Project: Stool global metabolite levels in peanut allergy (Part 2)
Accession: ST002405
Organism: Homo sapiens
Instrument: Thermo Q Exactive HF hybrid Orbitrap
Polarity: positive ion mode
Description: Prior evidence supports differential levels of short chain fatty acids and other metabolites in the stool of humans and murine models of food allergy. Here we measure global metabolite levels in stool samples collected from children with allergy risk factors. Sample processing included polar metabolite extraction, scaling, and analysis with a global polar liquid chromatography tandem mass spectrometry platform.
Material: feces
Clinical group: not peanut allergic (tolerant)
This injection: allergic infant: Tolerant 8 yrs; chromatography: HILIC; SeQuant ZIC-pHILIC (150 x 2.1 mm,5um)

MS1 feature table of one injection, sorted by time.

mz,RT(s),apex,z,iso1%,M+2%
147.0807,1164,5.2e5,-,-,-
214.0911,1164,1.8e5,-,-,-
98.0604,1164,1.5e5,-,-,-
90.0555,1165,1.6e5,-,-,-
147.1444,1166,3.9e5,-,-,-
246.1279,1166,1.1e5,-,-,-
349.1587,1167,2.5e5,1,17,-
174.1239,1167,1.4e5,-,-,-
234.0775,1170,2.9e5,-,-,-
246.1258,1171,1.1e5,2,33,-
147.0814,1172,2.3e5,-,-,-
213.0988,1173,2.5e5,1,10,-
234.0773,1175,3.2e5,1,6,-
97.9920,1175,2.6e5,-,-,-
231.0682,1176,1.1e5,-,-,-
147.1453,1179,1.4e5,-,-,-
128.0709,1180,7.0e5,1,2,-
99.0923,1182,5.7e5,1,3,-
234.0775,1182,3.4e5,-,-,-
133.0975,1182,2.1e5,-,-,-
137.9842,1193,2.3e5,1,4,-
90.0556,1193,1.8e5,-,-,-
111.0923,1193,1.2e5,-,-,-
146.9808,1194,2.8e5,-,-,-
131.1183,1196,1.9e5,-,-,-
101.1160,1208,2.1e5,-,-,-
202.9218,1210,1.5e5,-,-,-
180.0445,1215,2.4e5,-,-,-
213.0986,1215,1.9e5,1,9,-
219.1082,1220,1.7e5,-,-,-
176.1163,1221,6.7e5,1,6,-
197.1011,1221,5.4e5,-,-,-
219.1092,1221,2.3e5,-,-,-
175.1612,1225,2.7e5,-,-,-
116.0710,1226,2.9e5,1,2,-
184.1242,1227,3.4e5,-,-,-
213.0987,1227,1.9e5,1,11,-
175.0771,1229,2.5e5,-,-,-
180.1596,1229,1.2e5,-,-,-
236.1843,1232,1.8e5,-,-,-
175.0783,1234,1.7e5,-,-,-
130.0978,1240,5.1e5,1,3,-
127.0982,1241,2.7e5,-,-,-
236.1843,1241,2.0e5,-,-,-
131.1183,1241,1.5e5,-,-,-
128.0711,1242,1.6e5,-,-,-
186.9444,1246,1.4e5,-,-,-
164.0671,1253,6.8e5,-,-,-
127.0983,1253,1.8e5,-,-,-
120.9728,1254,1.4e5,-,-,-
189.1349,1262,1.7e5,1,5,-
120.9727,1280,1.6e5,1,9,-
199.1192,1286,1.2e5,-,-,-
131.1184,1286,1.1e5,-,-,-
146.9806,1287,3.1e5,-,-,-
213.0987,1287,1.5e5,-,-,-
236.1839,1288,1.7e5,-,-,-
236.1841,1304,1.6e5,1,5,-
236.1836,1313,1.6e5,-,-,-
137.9841,1328,3.4e5,-,-,-
88.0764,1333,1.7e5,-,-,-
236.1841,1334,2.1e5,-,-,-
213.0987,1338,1.4e5,1,11,-
186.9444,1351,1.3e5,-,-,-
145.1088,1355,1.7e5,-,-,-
234.0776,1355,1.2e5,-,-,-
236.1840,1362,2.2e5,-,-,-
145.1086,1371,4.2e5,-,-,-
157.0975,1371,3.0e5,1,4,-
234.0776,1379,1.3e5,-,-,-
202.9219,1383,2.8e5,-,-,-
122.0068,1384,1.5e5,-,-,-
162.9295,1384,1.4e5,-,-,-
234.0775,1386,1.4e5,-,-,-
234.0771,1391,1.4e5,-,-,-
122.0067,1396,1.2e5,-,-,-
143.0400,1410,1.3e5,-,-,-
234.0774,1410,1.2e5,-,-,-
130.0978,1420,5.6e5,-,-,-
236.1838,1420,2.0e5,-,-,-
213.0987,1421,2.1e5,-,-,-
234.0774,1421,1.3e5,-,-,-
147.1132,1429,1.5e5,-,-,-
163.1332,1434,2.9e5,-,-,-
132.1023,1440,4.4e5,-,-,-
234.0774,1440,1.4e5,-,-,-
74.0608,1451,1.4e5,-,-,-
234.0773,1451,1.4e5,-,-,-
122.0068,1451,1.2e5,-,-,-
97.9919,1452,5.1e5,-,-,-
234.0772,1460,1.5e5,-,-,-
234.0773,1465,1.3e5,-,-,-
143.0399,1467,1.4e5,-,-,-
236.1839,1468,2.2e5,-,-,-
119.0400,1468,1.2e5,-,-,-
162.9295,1468,1.2e5,-,-,-
236.1838,1484,1.8e5,-,-,-
234.0773,1488,1.6e5,-,-,-
236.1839,1497,2.2e5,-,-,-
234.0773,1498,1.5e5,1,8,-
